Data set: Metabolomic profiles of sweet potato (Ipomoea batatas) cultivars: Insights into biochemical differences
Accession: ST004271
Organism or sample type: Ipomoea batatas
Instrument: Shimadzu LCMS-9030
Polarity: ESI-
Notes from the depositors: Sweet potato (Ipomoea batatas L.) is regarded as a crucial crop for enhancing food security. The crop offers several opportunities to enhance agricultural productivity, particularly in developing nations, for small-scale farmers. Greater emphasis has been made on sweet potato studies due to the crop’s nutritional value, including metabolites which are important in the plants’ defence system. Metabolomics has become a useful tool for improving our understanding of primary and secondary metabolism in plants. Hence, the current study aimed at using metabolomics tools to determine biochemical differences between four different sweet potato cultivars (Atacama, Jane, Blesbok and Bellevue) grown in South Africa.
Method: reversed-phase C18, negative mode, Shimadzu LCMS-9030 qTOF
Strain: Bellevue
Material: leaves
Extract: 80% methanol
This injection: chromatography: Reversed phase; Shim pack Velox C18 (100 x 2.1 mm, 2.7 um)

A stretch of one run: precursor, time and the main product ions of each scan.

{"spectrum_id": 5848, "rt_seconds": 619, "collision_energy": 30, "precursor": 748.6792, "mz_values": [712.5377, 550.4846, 532.4732, 296.2614, 271.2284, 179.0554, 119.0347, 113.0231], "intensity_values": [100, 10, 25, 2, 4, 5, 2, 3]}

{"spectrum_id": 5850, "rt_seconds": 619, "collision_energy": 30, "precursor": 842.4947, "mz_values": [324.2540, 128.9487], "intensity_values": [18, 100]}

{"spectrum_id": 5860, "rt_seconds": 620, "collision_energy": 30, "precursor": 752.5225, "mz_values": [752.5261, 714.5427], "intensity_values": [62, 100]}

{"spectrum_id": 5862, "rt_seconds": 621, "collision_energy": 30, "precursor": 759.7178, "mz_values": [713.5414, 712.5391, 551.4896, 550.4855, 533.4780, 532.4725, 179.0555, 119.0343, 113.0240, 101.0234], "intensity_values": [100, 2, 11, 3, 33, 8, 7, 4, 3, 4]}

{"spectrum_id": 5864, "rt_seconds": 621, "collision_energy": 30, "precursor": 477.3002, "mz_values": [310.1131, 309.2799], "intensity_values": [3, 100]}

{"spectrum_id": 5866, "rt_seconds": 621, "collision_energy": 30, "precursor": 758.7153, "mz_values": [712.7147, 712.5388, 550.4852, 532.4744, 271.2282, 179.0565, 119.0344, 113.0243, 101.0241], "intensity_values": [4, 100, 19, 40, 3, 7, 7, 3, 6]}

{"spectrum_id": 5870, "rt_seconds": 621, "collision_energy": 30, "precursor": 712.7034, "mz_values": [550.4859, 545.1254, 532.4736, 334.6918, 271.2290, 179.0555, 130.9430, 119.0340, 113.0235, 101.0248], "intensity_values": [75, 5, 100, 4, 9, 22, 6, 14, 16, 14]}

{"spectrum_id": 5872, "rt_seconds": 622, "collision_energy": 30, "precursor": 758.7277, "mz_values": [712.7258, 712.7064, 712.6862, 712.5388, 550.4843, 532.4754, 296.2589, 278.2498, 271.2287, 179.0558, 161.0460, 143.0343, 119.0343, 113.0238, 101.0240], "intensity_values": [2, 2, 2, 100, 18, 37, 2, 2, 3, 5, 4, 3, 6, 3, 4]}

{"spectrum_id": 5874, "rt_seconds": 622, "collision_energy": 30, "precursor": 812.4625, "mz_values": [812.4594, 776.4427, 616.4004, 116.9287], "intensity_values": [94, 100, 55, 25]}

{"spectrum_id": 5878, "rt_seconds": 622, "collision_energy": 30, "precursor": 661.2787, "mz_values": [433.2352, 255.2335, 171.0060, 152.9950], "intensity_values": [60, 57, 61, 100]}

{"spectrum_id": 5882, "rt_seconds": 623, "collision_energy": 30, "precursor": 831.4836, "mz_values": [116.9285], "intensity_values": [100]}

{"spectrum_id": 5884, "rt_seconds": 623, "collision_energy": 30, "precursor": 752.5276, "mz_values": [752.5251, 714.5491], "intensity_values": [38, 100]}

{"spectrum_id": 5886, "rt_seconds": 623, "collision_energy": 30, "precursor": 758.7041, "mz_values": [712.7116, 712.5385, 550.4847, 532.4755, 296.2596, 271.2295, 179.0560, 161.0448, 143.0344, 119.0348, 113.0239, 101.0238], "intensity_values": [4, 100, 16, 34, 2, 3, 8, 2, 3, 6, 2, 3]}

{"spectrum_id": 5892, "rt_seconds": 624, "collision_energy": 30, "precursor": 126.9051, "mz_values": [114.8779], "intensity_values": [100]}

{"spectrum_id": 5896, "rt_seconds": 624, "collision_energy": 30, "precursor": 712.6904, "mz_values": [550.4838, 532.4747, 278.2498, 271.2277, 179.0575, 119.0345, 113.0234, 101.0234], "intensity_values": [52, 100, 15, 10, 14, 19, 19, 17]}

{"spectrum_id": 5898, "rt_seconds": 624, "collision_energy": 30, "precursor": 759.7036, "mz_values": [713.7327, 713.5418, 551.4898, 550.4836, 533.4775, 532.4750, 179.0560, 161.0464, 143.0347, 119.0351, 113.0242, 101.0244], "intensity_values": [3, 100, 15, 4, 37, 7, 7, 3, 2, 4, 3, 5]}

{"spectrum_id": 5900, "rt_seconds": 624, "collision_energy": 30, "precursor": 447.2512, "mz_values": [279.2341], "intensity_values": [100]}

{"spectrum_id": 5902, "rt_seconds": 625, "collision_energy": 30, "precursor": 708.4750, "mz_values": [280.2354, 279.2336, 278.2205, 277.2173], "intensity_values": [85, 75, 100, 75]}

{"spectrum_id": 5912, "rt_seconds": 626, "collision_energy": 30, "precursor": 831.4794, "mz_values": [116.9281], "intensity_values": [100]}

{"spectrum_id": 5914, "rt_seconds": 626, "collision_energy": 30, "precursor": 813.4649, "mz_values": [813.4717, 777.4412, 135.0493], "intensity_values": [100, 63, 13]}

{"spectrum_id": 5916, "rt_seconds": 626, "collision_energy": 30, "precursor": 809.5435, "mz_values": [156.4335], "intensity_values": [100]}

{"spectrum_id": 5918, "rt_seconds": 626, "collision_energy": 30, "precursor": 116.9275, "mz_values": [100.9271], "intensity_values": [100]}

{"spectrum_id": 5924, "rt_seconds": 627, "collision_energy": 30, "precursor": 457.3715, "mz_values": [457.3722, 385.3151, 324.0204, 310.6032], "intensity_values": [46, 100, 9, 10]}

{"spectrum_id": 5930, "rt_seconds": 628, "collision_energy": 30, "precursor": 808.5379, "mz_values": [712.5372], "intensity_values": [100]}

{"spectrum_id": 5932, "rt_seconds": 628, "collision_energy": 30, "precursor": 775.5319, "mz_values": [707.4687, 277.2203], "intensity_values": [37, 100]}

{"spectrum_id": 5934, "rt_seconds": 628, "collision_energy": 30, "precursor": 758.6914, "mz_values": [712.6878, 712.5385, 550.4857, 532.4744, 296.2602, 271.2278, 179.0562, 161.0453, 149.0450, 119.0350, 113.0239, 101.0237], "intensity_values": [3, 100, 16, 39, 2, 3, 6, 3, 2, 6, 4, 3]}

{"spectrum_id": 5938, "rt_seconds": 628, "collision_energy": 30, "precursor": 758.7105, "mz_values": [712.7275, 712.5394, 550.4853, 532.4752, 296.2603, 271.2276, 179.0563, 161.0455, 143.0353, 119.0348, 113.0240, 101.0242], "intensity_values": [3, 100, 17, 38, 3, 2, 6, 3, 2, 9, 4, 4]}

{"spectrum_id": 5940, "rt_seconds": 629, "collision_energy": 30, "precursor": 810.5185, "mz_values": [193.9609], "intensity_values": [100]}

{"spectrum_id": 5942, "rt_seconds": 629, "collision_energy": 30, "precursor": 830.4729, "mz_values": [116.9278], "intensity_values": [100]}

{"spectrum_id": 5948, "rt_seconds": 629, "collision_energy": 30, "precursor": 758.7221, "mz_values": [712.7273, 712.5393, 550.4854, 532.4748, 278.2505, 271.2288, 179.0555, 143.0353, 119.0346, 113.0235, 101.0241], "intensity_values": [2, 100, 18, 41, 2, 4, 8, 2, 6, 4, 4]}
